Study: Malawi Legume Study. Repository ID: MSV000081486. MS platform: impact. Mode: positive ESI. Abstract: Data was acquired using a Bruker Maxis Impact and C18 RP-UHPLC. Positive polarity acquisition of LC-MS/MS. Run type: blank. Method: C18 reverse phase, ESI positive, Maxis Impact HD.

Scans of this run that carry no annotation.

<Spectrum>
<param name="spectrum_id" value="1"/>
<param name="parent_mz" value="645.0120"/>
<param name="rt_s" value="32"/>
<MZ>83.020 295.031 339.858 349.838 430.317 435.831 444.718 458.998 525.986 528.789 552.859 553.343 636.679 645.018</MZ>
<intensity>26 21 24 24 35 23 23 23 51 27 21 21 27 100</intensity>
</Spectrum>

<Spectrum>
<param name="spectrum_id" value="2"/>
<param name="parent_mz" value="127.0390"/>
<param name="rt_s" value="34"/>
<MZ>84.959 85.966 102.969 110.058 120.970 124.021 127.040</MZ>
<intensity>26 4 4 5 4 3 100</intensity>
</Spectrum>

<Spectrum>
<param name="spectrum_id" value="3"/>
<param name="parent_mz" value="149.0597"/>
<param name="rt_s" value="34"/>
<MZ>88.980 89.020 107.950 122.022 122.122 130.967 132.003 149.058</MZ>
<intensity>10 6 6 7 11 5 7 100</intensity>
</Spectrum>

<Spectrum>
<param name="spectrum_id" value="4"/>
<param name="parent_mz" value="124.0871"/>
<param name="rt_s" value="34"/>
<MZ>119.952 124.086</MZ>
<intensity>9 100</intensity>
</Spectrum>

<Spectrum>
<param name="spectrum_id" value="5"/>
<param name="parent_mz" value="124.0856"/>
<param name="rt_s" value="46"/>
<MZ>81.068 102.970 106.991 109.027 121.041 124.087</MZ>
<intensity>6 4 5 5 3 100</intensity>
</Spectrum>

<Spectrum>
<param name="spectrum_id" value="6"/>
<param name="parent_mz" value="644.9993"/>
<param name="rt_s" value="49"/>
<MZ>149.062 190.075 247.936 320.164 337.098 420.749 434.345 474.874 485.006 490.775 509.326 516.960 563.855 578.014</MZ>
<intensity>70 75 60 65 100 57 55 57 97 60 70 82 90 75</intensity>
</Spectrum>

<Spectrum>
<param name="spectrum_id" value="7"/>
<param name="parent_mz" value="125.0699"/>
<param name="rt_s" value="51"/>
<MZ>84.043 84.959 97.075 102.932 102.972 120.996</MZ>
<intensity>9 100 7 8 20 7</intensity>
</Spectrum>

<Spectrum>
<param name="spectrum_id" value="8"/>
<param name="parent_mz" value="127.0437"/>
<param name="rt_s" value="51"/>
<MZ>84.044 84.937 84.960 99.005 102.974 108.048 109.029 117.057</MZ>
<intensity>11 7 100 7 12 7 6 5</intensity>
</Spectrum>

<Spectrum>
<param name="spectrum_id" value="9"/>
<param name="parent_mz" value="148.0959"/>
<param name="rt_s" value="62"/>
<MZ>95.052 105.033 124.012 124.035 130.009 132.005 138.046 144.961 148.098</MZ>
<intensity>31 100 28 32 26 27 39 21 42</intensity>
</Spectrum>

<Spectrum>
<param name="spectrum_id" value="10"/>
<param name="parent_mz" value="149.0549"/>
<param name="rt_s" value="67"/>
<MZ>98.018 105.033 110.004 125.031 132.002</MZ>
<intensity>26 100 31 47 21</intensity>
</Spectrum>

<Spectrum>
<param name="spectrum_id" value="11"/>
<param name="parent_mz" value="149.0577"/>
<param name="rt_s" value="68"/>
<MZ>77.037 84.958 88.016 95.048 95.088 98.020 99.002 105.036 106.042 107.086 113.078 145.005 149.059</MZ>
<intensity>4 3 3 4 5 4 3 17 4 3 3 3 100</intensity>
</Spectrum>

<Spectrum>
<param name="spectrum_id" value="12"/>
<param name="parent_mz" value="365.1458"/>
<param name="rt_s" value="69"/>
<MZ>148.902 177.021 177.961 203.060 207.052 235.073 241.153 261.033 266.936 272.099 308.971 325.337 339.169 360.428</MZ>
<intensity>51 55 51 72 79 34 51 34 45 100 60 43 60 57</intensity>
</Spectrum>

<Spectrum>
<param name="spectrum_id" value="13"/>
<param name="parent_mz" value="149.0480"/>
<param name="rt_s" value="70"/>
<MZ>105.035 106.041 122.015</MZ>
<intensity>100 23 22</intensity>
</Spectrum>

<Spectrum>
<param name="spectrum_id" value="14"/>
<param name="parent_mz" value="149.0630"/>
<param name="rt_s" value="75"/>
<MZ>81.026 88.014 88.076 91.053 105.034 122.015 135.995 138.001 149.060</MZ>
<intensity>7 5 5 4 27 5 7 8 100</intensity>
</Spectrum>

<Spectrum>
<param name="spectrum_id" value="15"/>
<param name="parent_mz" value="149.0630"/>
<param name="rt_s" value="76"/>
<MZ>88.956 90.978 99.004 105.031 122.020 132.104 132.926 140.028 149.060</MZ>
<intensity>6 6 3 19 4 7 4 3 100</intensity>
</Spectrum>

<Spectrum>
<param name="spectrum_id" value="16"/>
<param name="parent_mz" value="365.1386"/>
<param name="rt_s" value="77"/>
<MZ>118.993 174.041 189.005 261.124 265.087 314.958 316.997 329.226 336.982 337.199 341.375 343.882 358.958 365.140</MZ>
<intensity>6 6 6 7 5 6 9 9 9 25 10 7 8 100</intensity>
</Spectrum>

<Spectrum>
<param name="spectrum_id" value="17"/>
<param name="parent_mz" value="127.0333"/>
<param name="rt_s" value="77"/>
<MZ>81.040 84.961 86.969 102.971 113.016</MZ>
<intensity>21 100 21 33 15</intensity>
</Spectrum>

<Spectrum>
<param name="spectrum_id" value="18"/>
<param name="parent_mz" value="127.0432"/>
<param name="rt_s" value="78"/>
<MZ>84.959 99.044 102.971 108.044 116.971</MZ>
<intensity>100 14 56 18 13</intensity>
</Spectrum>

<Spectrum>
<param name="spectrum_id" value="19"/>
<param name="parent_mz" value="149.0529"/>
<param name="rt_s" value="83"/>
<MZ>105.036 109.954 132.001 147.033</MZ>
<intensity>100 53 27 39</intensity>
</Spectrum>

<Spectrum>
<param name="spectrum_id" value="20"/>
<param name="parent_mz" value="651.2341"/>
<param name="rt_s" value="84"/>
<MZ>205.065 252.895 330.993 336.750 337.021 337.067 337.103 338.109 339.106 394.105 461.377 469.128 477.973 491.467</MZ>
<intensity>5 4 7 6 5 11 100 22 6 6 4 5 5 7</intensity>
</Spectrum>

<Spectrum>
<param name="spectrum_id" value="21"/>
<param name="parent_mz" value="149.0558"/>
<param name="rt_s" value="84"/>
<MZ>84.963 99.003 105.034 109.911 118.029 120.027 126.996</MZ>
<intensity>26 57 100 29 36 24 39</intensity>
</Spectrum>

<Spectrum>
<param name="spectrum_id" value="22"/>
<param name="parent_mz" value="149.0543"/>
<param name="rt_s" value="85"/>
<MZ>105.013 122.022 124.993 127.039 130.085 132.001 132.096 135.041 137.003</MZ>
<intensity>100 57 74 48 62 50 57 62 62</intensity>
</Spectrum>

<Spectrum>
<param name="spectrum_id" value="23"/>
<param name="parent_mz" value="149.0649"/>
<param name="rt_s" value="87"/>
<MZ>84.952 88.949 105.034 130.006 132.107</MZ>
<intensity>31 43 100 49 44</intensity>
</Spectrum>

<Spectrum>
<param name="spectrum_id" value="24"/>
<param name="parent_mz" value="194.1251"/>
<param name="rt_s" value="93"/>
<MZ>97.992 115.027 119.018 123.041 131.085 135.047 140.035 152.955 170.978 175.071 190.964</MZ>
<intensity>51 35 51 63 49 100 59 54 28 31 50</intensity>
</Spectrum>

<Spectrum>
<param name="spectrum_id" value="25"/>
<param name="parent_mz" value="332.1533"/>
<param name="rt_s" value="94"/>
<MZ>102.916 105.032 136.930 149.059 150.063 204.965 216.054 227.988 236.968 245.073 285.065 288.087 303.108 313.205</MZ>
<intensity>11 16 6 100 16 4 7 6 6 5 5 5 6 5</intensity>
</Spectrum>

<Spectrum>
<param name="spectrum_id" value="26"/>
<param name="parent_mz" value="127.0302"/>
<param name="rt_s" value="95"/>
<MZ>80.051 82.064 84.959 86.955 99.040 102.972 109.027</MZ>
<intensity>27 31 100 14 9 26 15</intensity>
</Spectrum>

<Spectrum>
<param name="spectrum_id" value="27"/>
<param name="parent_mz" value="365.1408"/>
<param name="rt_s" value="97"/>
<MZ>145.955 158.928 173.009 176.020 206.034 209.121 227.916 248.058 256.916 276.972 278.086 299.867 329.048 352.936</MZ>
<intensity>100 64 85 52 79 73 79 58 67 88 64 73 55 73</intensity>
</Spectrum>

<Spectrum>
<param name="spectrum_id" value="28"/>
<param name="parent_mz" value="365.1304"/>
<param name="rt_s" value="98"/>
<MZ>127.113 200.992 218.864 242.037 299.912 307.055 321.065 325.069 342.933 355.218 362.916 365.133</MZ>
<intensity>8 10 10 6 8 6 8 9 5 8 6 100</intensity>
</Spectrum>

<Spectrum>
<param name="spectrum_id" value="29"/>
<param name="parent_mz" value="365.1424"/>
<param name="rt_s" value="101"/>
<MZ>83.018 127.110 141.002 195.033 259.050 271.050 287.986 299.938 324.912 326.910 330.908 337.216 337.912</MZ>
<intensity>57 57 60 60 71 71 77 49 74 57 100 74 69</intensity>
</Spectrum>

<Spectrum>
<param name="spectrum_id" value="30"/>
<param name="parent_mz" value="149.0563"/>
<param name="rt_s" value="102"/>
<MZ>77.041 105.034 122.019 130.009 130.087 131.975 131.995 138.020 149.058</MZ>
<intensity>5 14 12 6 6 6 6 8 100</intensity>
</Spectrum>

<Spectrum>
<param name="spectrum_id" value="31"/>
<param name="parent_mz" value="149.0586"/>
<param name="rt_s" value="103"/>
<MZ>104.908 105.032 116.965 130.008 132.005 149.060</MZ>
<intensity>4 11 3 7 10 100</intensity>
</Spectrum>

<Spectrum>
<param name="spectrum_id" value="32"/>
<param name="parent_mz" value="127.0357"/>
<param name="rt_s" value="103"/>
<MZ>80.051 84.960 85.965 102.970 102.986 105.026 109.026 120.980 127.038</MZ>
<intensity>6 42 5 16 6 7 5 5 100</intensity>
</Spectrum>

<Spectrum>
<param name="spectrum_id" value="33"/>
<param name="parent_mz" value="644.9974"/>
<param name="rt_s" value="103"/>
<MZ>339.224 365.127 370.225 383.023 393.065 437.031 469.990 483.273 489.500 512.412 533.025 554.158 562.830 616.576</MZ>
<intensity>79 94 82 100 76 79 97 71 71 79 85 73 82 82</intensity>
</Spectrum>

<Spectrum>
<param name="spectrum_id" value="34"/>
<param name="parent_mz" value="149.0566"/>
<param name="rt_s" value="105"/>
<MZ>104.008 105.035 113.965 122.021 124.950 125.015 132.023 134.052 140.039</MZ>
<intensity>60 85 40 100 45 62 51 55 53</intensity>
</Spectrum>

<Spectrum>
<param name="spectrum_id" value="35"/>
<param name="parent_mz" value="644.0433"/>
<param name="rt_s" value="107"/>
<MZ>120.996 194.990 201.011 294.824 352.952 384.970 406.021 444.984 455.999 470.525 489.536 530.026 547.040 641.006</MZ>
<intensity>81 72 88 84 75 84 78 91 88 91 84 100 88 78</intensity>
</Spectrum>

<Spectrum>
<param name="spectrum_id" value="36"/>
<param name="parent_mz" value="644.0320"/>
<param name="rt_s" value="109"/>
<MZ>274.891 365.144 399.482 433.933 475.202 492.347 495.389 527.388 527.669 527.798 533.489 534.888 559.836 641.501</MZ>
<intensity>29 41 46 50 46 47 43 40 53 34 34 31 36 100</intensity>
</Spectrum>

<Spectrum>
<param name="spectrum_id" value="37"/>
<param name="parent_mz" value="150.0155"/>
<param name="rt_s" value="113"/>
<MZ>105.033 105.960 108.054 108.987 114.041 116.958 128.016 131.088 132.007 140.951 144.978 147.028 148.005 150.016</MZ>
<intensity>63 12 13 9 17 13 31 10 28 22 13 11 10 100</intensity>
</Spectrum>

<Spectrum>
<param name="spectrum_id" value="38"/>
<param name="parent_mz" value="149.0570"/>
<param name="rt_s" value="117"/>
<MZ>80.987 95.041 105.034 117.951 122.018 125.025 132.002 132.097 136.931 138.003 146.024 149.059</MZ>
<intensity>4 6 26 4 3 3 6 5 6 7 5 100</intensity>
</Spectrum>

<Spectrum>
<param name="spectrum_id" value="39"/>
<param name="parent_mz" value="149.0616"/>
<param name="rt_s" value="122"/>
<MZ>93.070 105.032 106.964 126.973 129.001 132.003 146.029 149.059</MZ>
<intensity>3 17 3 3 4 4 3 100</intensity>
</Spectrum>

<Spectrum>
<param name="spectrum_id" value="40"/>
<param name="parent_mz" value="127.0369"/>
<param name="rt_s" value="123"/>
<MZ>83.082 84.940 84.959 102.971 108.031 108.046 127.039</MZ>
<intensity>10 11 17 21 7 15 100</intensity>
</Spectrum>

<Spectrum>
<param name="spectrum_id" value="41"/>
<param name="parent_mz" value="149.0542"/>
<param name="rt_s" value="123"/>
<MZ>95.049 105.034 116.026 120.021 126.972 132.006 132.101 135.041</MZ>
<intensity>14 100 22 19 14 13 17 23</intensity>
</Spectrum>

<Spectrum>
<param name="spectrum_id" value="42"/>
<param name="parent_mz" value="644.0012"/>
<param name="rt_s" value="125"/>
<MZ>164.977 180.982 285.063 369.986 391.092 452.042 476.291 510.541 518.115 522.928 530.976 545.848 610.842 644.010</MZ>
<intensity>8 9 8 10 8 9 8 13 11 9 8 9 12 100</intensity>
</Spectrum>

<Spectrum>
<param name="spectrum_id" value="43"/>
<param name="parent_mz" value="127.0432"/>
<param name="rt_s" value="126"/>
<MZ>84.955 85.964 108.049 108.955 109.034 110.061 120.982</MZ>
<intensity>100 50 83 60 79 45 40</intensity>
</Spectrum>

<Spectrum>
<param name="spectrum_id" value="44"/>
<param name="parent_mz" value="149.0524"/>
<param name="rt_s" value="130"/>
<MZ>105.008 105.032 119.050 130.000 131.998 138.048</MZ>
<intensity>36 100 41 23 26 28</intensity>
</Spectrum>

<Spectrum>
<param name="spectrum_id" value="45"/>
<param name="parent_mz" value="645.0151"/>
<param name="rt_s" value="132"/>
<MZ>276.920 337.104 342.178 347.057 373.228 386.438 399.979 402.929 451.518 514.771 543.965 574.586 590.036 645.016</MZ>
<intensity>43 100 47 48 53 60 59 45 59 57 45 48 50 95</intensity>
</Spectrum>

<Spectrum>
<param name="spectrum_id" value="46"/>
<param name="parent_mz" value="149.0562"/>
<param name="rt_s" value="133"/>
<MZ>78.042 105.034 122.024 124.039 132.013 132.105 149.059</MZ>
<intensity>2 20 3 4 3 5 100</intensity>
</Spectrum>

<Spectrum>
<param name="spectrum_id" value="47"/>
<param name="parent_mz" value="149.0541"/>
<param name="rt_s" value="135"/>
<MZ>98.017 105.019 105.035 106.038 114.951 125.000 131.977 132.001 138.130</MZ>
<intensity>41 33 100 45 35 34 17 24 26</intensity>
</Spectrum>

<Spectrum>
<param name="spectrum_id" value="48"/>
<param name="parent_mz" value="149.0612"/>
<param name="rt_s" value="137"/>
<MZ>78.998 86.088 95.046 104.015 105.034 108.960 114.025 118.037 125.000 128.985 130.085 132.099 149.061</MZ>
<intensity>4 2 3 6 20 3 5 4 4 3 5 6 100</intensity>
</Spectrum>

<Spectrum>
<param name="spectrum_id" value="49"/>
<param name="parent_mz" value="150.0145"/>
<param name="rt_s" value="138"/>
<MZ>88.077 105.032 109.065 128.019 129.020 132.008 132.104 140.952 150.013</MZ>
<intensity>28 62 21 33 21 30 23 26 100</intensity>
</Spectrum>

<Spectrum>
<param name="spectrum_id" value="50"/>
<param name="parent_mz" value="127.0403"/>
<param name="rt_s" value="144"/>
<MZ>84.960 88.023 97.990 102.968 108.045 109.001 120.980 127.038</MZ>
<intensity>45 9 8 8 10 6 10 100</intensity>
</Spectrum>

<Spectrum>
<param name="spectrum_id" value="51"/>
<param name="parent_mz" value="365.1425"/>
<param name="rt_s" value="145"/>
<MZ>87.041 110.967 185.949 213.115 231.932 237.120 253.058 285.181 302.911 326.001 328.095 335.099 337.202 339.219</MZ>
<intensity>83 100 71 68 68 73 66 56 61 68 59 61 56 66</intensity>
</Spectrum>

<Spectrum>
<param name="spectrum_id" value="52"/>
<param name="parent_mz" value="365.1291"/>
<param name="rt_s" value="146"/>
<MZ>84.079 115.950 123.118 162.009 207.124 219.897 221.095 224.999 229.913 243.988 252.953 298.066 310.931 318.887</MZ>
<intensity>76 58 100 67 58 70 76 58 73 100 55 70 70 58</intensity>
</Spectrum>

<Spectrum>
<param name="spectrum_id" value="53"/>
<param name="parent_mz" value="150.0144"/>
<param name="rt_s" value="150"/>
<MZ>81.067 105.025 105.044 119.017 122.019 124.989 127.000 132.012 132.110 150.012</MZ>
<intensity>33 26 65 27 57 38 29 34 28 100</intensity>
</Spectrum>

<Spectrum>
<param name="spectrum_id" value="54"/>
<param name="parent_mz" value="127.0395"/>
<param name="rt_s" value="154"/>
<MZ>84.961 108.040 127.039</MZ>
<intensity>52 8 100</intensity>
</Spectrum>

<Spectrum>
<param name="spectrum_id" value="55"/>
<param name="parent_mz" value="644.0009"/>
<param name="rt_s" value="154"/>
<MZ>149.017 231.029 281.041 334.091 337.066 383.806 404.946 444.986 450.054 480.959 483.001 528.996 538.969 644.008</MZ>
<intensity>10 9 10 11 10 9 9 10 10 8 12 8 9 100</intensity>
</Spectrum>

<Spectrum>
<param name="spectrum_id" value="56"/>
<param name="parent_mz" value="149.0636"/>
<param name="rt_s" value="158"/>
<MZ>91.054 105.033 122.018 125.013 132.006</MZ>
<intensity>51 70 45 62 100</intensity>
</Spectrum>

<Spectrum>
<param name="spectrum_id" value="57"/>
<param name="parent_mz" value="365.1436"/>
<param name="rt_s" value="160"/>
<MZ>125.082 210.988 239.008 247.950 255.147 263.038 266.887 268.792 296.919 302.234 303.093 321.125 338.825 348.866</MZ>
<intensity>72 91 100 81 69 72 91 91 81 59 62 75 62 75</intensity>
</Spectrum>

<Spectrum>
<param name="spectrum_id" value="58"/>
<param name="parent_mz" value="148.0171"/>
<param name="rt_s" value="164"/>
<MZ>105.033 121.097 131.933</MZ>
<intensity>100 12 15</intensity>
</Spectrum>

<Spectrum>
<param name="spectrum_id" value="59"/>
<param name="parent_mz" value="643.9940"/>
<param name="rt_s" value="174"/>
<MZ>200.885 267.864 300.928 434.080 464.289 471.277 510.957 516.408 561.493 575.305 579.021 581.885 618.834 622.026</MZ>
<intensity>73 97 78 70 68 65 89 65 84 70 84 78 76 100</intensity>
</Spectrum>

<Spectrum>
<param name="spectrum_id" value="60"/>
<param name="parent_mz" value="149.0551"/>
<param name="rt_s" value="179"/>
<MZ>105.033 130.007 135.031 138.004</MZ>
<intensity>96 100 49 47</intensity>
</Spectrum>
